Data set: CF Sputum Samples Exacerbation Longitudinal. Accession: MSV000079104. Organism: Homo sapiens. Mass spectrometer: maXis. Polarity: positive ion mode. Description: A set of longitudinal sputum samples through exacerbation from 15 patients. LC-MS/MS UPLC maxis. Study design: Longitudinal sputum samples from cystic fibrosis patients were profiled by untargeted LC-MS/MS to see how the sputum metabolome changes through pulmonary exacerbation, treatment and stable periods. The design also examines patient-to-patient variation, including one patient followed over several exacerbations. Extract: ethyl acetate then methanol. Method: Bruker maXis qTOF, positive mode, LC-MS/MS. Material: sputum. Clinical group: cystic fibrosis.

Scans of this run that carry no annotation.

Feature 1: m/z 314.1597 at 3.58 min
strong (>30%): 120.086 129.069 186.910 195.045 206.129 211.077 214.922 232.933 241.135 252.120 261.921 267.917 290.116 296.924

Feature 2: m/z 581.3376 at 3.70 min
strong (>30%): 120.078 129.104 316.227 320.120 350.145 358.198 386.699 474.299 501.717 510.777 514.208 527.795 545.772 550.656

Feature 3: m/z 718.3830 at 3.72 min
strong (>30%): 120.081 159.091 173.095 197.131 229.121 230.084 263.142 343.166 344.160 345.168 428.256 456.253 457.271 490.267

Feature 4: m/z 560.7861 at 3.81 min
strong (>30%): 159.094 213.091 223.111 242.159 311.671 357.167 388.899 399.230 465.966 487.281 498.489 515.753 537.006 552.857

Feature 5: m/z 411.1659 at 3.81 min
strong (>30%): 120.083 159.092 265.122 299.124 301.144 315.902 335.151 359.253 370.894 388.895 390.033 391.685 407.088 411.164

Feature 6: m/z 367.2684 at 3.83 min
strong (>30%): 116.109 158.120
medium (5-30%): 132.084 147.080 159.129 170.079 186.060 209.173 214.083 270.919 288.904 297.903 342.135 348.881

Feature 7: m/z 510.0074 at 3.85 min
strong (>30%): 120.083 186.130 200.141 229.157 235.112 296.166 314.224 317.105 342.203 343.143 402.244 406.922 441.851 454.274

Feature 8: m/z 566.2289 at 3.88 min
strong (>30%): 340.169 453.146 566.228
medium (5-30%): 130.068 170.065 187.146 201.127 210.051 227.083 267.057 388.898 395.487 454.140 469.220

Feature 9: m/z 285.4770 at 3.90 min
strong (>30%): 130.063 131.073 132.082 141.056 159.093 170.059 171.063 219.000 246.096 251.905 262.927 263.118 267.152 283.108

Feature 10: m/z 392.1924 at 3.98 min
strong (>30%): 149.026 170.065 283.872 294.905 306.885 308.905 323.094 327.137 330.209 336.153 336.867 357.663 390.276 392.196

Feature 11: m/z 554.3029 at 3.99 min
strong (>30%): 120.082 165.104 276.139
medium (5-30%): 102.054 121.084 166.087 214.160 242.082 248.141 259.109 260.114 277.139 279.174 389.227

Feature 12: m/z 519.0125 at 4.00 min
strong (>30%): 201.130 215.139 263.142 274.112 292.136 424.474 435.200 442.493 467.230 480.483 498.496 498.996 507.511
medium (5-30%): 430.798
